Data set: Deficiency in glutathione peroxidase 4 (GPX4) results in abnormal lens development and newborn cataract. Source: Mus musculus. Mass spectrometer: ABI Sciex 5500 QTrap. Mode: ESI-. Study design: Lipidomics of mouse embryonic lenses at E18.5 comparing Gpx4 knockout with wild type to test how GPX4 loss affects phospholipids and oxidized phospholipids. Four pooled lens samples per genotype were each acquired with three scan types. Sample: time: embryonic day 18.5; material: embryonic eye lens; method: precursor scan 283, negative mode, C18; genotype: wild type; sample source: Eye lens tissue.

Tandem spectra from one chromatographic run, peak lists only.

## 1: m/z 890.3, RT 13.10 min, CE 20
mz = [750.8, 628.8, 890.4, 809.8, 477.7, 361.2, 565.9, 586.0, 404.0, 535.2, 763.9, 462.0, 521.8, 789.9, 561.9, 633.0, 675.8, 403.0];
intensity = [100, 71, 71, 64, 57, 55, 55, 55, 52, 50, 50, 43, 43, 43, 40, 38, 38, 36];

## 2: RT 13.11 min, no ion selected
mz = [745.0, 792.4, 767.2, 718.1, 774.8, 806.6, 729.3, 407.3];
intensity = [100, 19, 14, 11, 11, 11, 10, 5];

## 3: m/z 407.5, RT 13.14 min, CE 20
mz = [407.2, 387.2, 388.0, 347.0, 368.0, 328.0, 348.0, 366.9, 389.2, 307.0, 319.0, 327.0, 303.0, 386.9, 308.0, 320.0, 304.0, 323.0];
intensity = [100, 48, 16, 13, 11, 10, 9, 9, 7, 6, 6, 6, 6, 5, 4, 4, 4, 4];

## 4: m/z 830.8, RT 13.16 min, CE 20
mz = [281.2, 770.4, 506.2, 307.3, 279.2, 365.2, 770.8, 507.2, 283.3, 508.3];
intensity = [100, 93, 65, 53, 11, 8, 8, 6, 5, 5];

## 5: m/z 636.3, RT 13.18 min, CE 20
mz = [369.0, 403.9, 456.6, 636.1, 596.0, 636.5, 432.9, 421.9];
intensity = [100, 91, 82, 73, 36, 36, 27, 18];

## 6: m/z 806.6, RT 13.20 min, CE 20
mz = [746.4, 255.2, 281.3, 256.2, 508.3, 359.3, 361.3, 481.2, 482.2, 282.2, 507.2, 747.0, 414.0, 462.2, 480.2, 502.9, 745.4, 257.2];
intensity = [100, 32, 29, 23, 16, 14, 12, 12, 12, 11, 9, 8, 5, 5, 5, 5, 5, 4];

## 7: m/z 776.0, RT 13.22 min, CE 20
mz = [331.2, 715.4, 716.4, 513.8, 329.3, 462.2, 401.1, 478.2, 491.8, 464.2, 695.8, 447.9, 635.8, 716.6, 466.2, 591.8];
intensity = [100, 92, 51, 26, 14, 13, 12, 11, 11, 9, 9, 8, 8, 7, 4, 4];

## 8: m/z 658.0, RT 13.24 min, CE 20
mz = [657.9, 537.9, 637.9, 557.9, 617.9, 577.9, 453.9, 356.9, 597.9, 308.1, 571.9, 433.9, 494.0, 474.0, 554.0, 413.9, 422.0, 513.9];
intensity = [100, 47, 39, 35, 30, 26, 25, 23, 22, 22, 21, 19, 19, 19, 18, 17, 17, 17];

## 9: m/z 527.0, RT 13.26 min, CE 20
mz = [526.9, 382.9, 466.9, 506.9, 362.9, 407.0, 343.0, 426.9, 446.9, 323.0, 319.0, 486.9, 402.9, 303.0, 527.3, 316.9, 380.9, 387.0];
intensity = [100, 55, 52, 48, 41, 36, 34, 33, 30, 27, 25, 24, 20, 20, 20, 18, 18, 16];

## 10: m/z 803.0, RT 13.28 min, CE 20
mz = [743.4, 802.8, 578.9, 558.9, 618.9, 782.9, 518.9, 341.0, 538.9, 762.9, 552.9, 682.9, 678.9, 598.9, 742.8, 281.2, 255.2, 393.0];
intensity = [100, 47, 21, 20, 18, 18, 16, 14, 14, 13, 11, 10, 9, 9, 9, 9, 8, 8];

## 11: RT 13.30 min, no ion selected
mz = [744.9, 766.3, 791.3, 806.8, 427.4, 718.0, 730.0, 779.8];
intensity = [100, 21, 14, 14, 9, 7, 7, 6];

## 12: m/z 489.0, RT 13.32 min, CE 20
mz = [488.9, 468.9, 428.9, 408.9, 388.9, 448.9, 345.0, 325.0, 305.0, 357.1, 384.9, 283.1, 276.9, 321.0, 403.0, 341.0, 365.0, 349.0];
intensity = [100, 38, 31, 30, 26, 24, 23, 23, 13, 12, 11, 11, 10, 10, 9, 9, 9, 8];

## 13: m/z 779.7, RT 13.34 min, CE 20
mz = [719.4, 255.2, 256.2, 481.2, 480.3];
intensity = [100, 52, 42, 24, 16];

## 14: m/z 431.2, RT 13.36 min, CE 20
mz = [430.9, 350.9, 390.9, 327.0, 307.0, 283.0, 314.9, 323.1, 330.9, 412.9];
intensity = [100, 77, 52, 21, 16, 8, 8, 5, 5, 5];

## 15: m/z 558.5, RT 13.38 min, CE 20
mz = [414.9, 538.9, 355.0, 518.9, 458.9, 498.9, 394.9, 478.9, 307.0, 309.0, 329.0, 350.9, 412.9, 419.0, 334.9, 299.0, 375.0, 402.9];
intensity = [100, 69, 63, 62, 58, 50, 49, 48, 47, 45, 41, 41, 41, 37, 35, 30, 30, 30];

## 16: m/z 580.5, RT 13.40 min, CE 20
mz = [580.9, 560.9, 480.9, 377.0, 500.9, 520.9, 436.9, 456.9, 353.0, 396.9, 329.0, 540.8, 440.9, 417.0, 460.9, 473.0, 433.0, 580.4];
intensity = [100, 83, 63, 56, 56, 55, 48, 43, 42, 40, 37, 37, 36, 35, 35, 30, 28, 28];

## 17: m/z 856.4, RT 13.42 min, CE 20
mz = [796.5, 305.2, 333.3];
intensity = [100, 27, 14];

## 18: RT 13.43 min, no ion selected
mz = [744.9, 832.9, 773.0, 509.5, 807.5, 729.4, 406.3, 768.6, 778.7, 718.2, 791.8, 702.8, 852.0];
intensity = [100, 84, 61, 38, 35, 21, 13, 13, 12, 11, 9, 4, 4];

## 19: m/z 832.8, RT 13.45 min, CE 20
mz = [309.3, 772.4, 508.2, 281.2, 283.2, 281.6, 282.3, 534.2, 490.2, 491.3];
intensity = [100, 75, 33, 27, 16, 9, 9, 5, 4, 4];

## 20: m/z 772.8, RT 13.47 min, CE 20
mz = [309.3, 281.2, 772.4, 452.9, 475.0, 456.9, 489.0, 508.2, 692.9, 426.8, 414.9, 455.0, 573.0];
intensity = [100, 44, 30, 17, 11, 9, 7, 7, 7, 6, 5, 5, 5];

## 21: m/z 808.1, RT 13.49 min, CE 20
mz = [748.4, 787.8, 509.2, 255.2, 807.8, 282.3, 284.3, 747.4, 448.0, 808.4, 433.0, 581.7, 627.8, 283.3, 767.8, 256.4, 464.3, 544.0];
intensity = [100, 64, 49, 44, 38, 30, 25, 24, 23, 22, 21, 18, 17, 16, 16, 15, 15, 15];

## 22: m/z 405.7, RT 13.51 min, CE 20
mz = [405.9, 318.0, 346.0, 360.0, 366.0, 386.0, 300.0, 302.0, 326.0, 262.0, 317.0, 322.0, 303.9, 388.0, 242.0, 387.2, 130.3, 276.0];
intensity = [100, 51, 47, 42, 33, 30, 20, 17, 17, 16, 15, 15, 14, 14, 13, 11, 8, 8];

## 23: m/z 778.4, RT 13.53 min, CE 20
mz = [255.2, 718.4, 480.2, 462.2, 331.3, 464.3, 333.4];
intensity = [100, 83, 61, 12, 11, 8, 6];

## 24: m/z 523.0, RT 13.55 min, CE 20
mz = [378.9, 347.0, 438.9, 402.8, 299.0, 522.8, 312.9, 352.0, 319.0, 382.9, 307.0, 359.0, 363.0, 399.0, 483.0, 502.9, 462.9, 523.0];
intensity = [100, 97, 57, 51, 49, 46, 38, 38, 32, 32, 27, 27, 24, 24, 24, 19, 16, 8];

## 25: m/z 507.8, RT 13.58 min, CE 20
mz = [507.9, 447.9, 324.0, 399.9, 487.9, 467.9, 344.1, 384.0, 404.0, 360.0, 408.0, 326.9, 419.9, 427.9, 381.9, 440.0, 298.0, 364.0];
intensity = [100, 18, 16, 15, 14, 13, 12, 12, 11, 11, 11, 10, 10, 10, 10, 9, 8, 8];

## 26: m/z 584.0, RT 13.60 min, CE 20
mz = [583.9, 400.0, 523.9, 563.9, 503.9, 360.0, 379.9, 463.9, 440.1, 483.9, 302.0, 411.9, 543.9, 440.6, 443.9, 375.9, 358.0, 410.0];
intensity = [100, 46, 39, 37, 32, 25, 21, 19, 19, 17, 16, 16, 16, 14, 14, 14, 14, 13];

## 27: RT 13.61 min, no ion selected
mz = [833.2, 807.4, 744.8, 718.1, 406.0, 419.5, 582.8, 790.5, 768.0, 773.2, 860.5, 426.8, 480.8];
intensity = [100, 91, 60, 36, 19, 17, 10, 10, 8, 7, 7, 5, 5];

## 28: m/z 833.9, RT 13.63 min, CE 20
mz = [309.3, 773.4, 509.2, 310.3, 281.2, 282.3, 283.2, 508.3, 535.2, 284.2, 773.9, 774.3, 224.2, 772.4, 281.8, 506.2];
intensity = [100, 92, 53, 45, 40, 31, 30, 28, 12, 10, 10, 8, 7, 7, 5, 5];

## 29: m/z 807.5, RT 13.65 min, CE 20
mz = [747.4, 255.2, 509.2, 256.2, 283.3, 508.2, 284.2, 509.5];
intensity = [100, 28, 24, 21, 20, 17, 14, 5];

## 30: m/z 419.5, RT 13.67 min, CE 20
mz = [419.1, 399.9, 359.9, 328.0, 378.9, 316.0, 359.0, 300.0, 345.1, 391.1, 243.9, 339.9, 351.0, 371.0, 317.1, 323.0, 232.1, 352.0];
intensity = [100, 45, 40, 30, 25, 24, 23, 22, 19, 16, 15, 14, 14, 14, 13, 13, 12, 12];
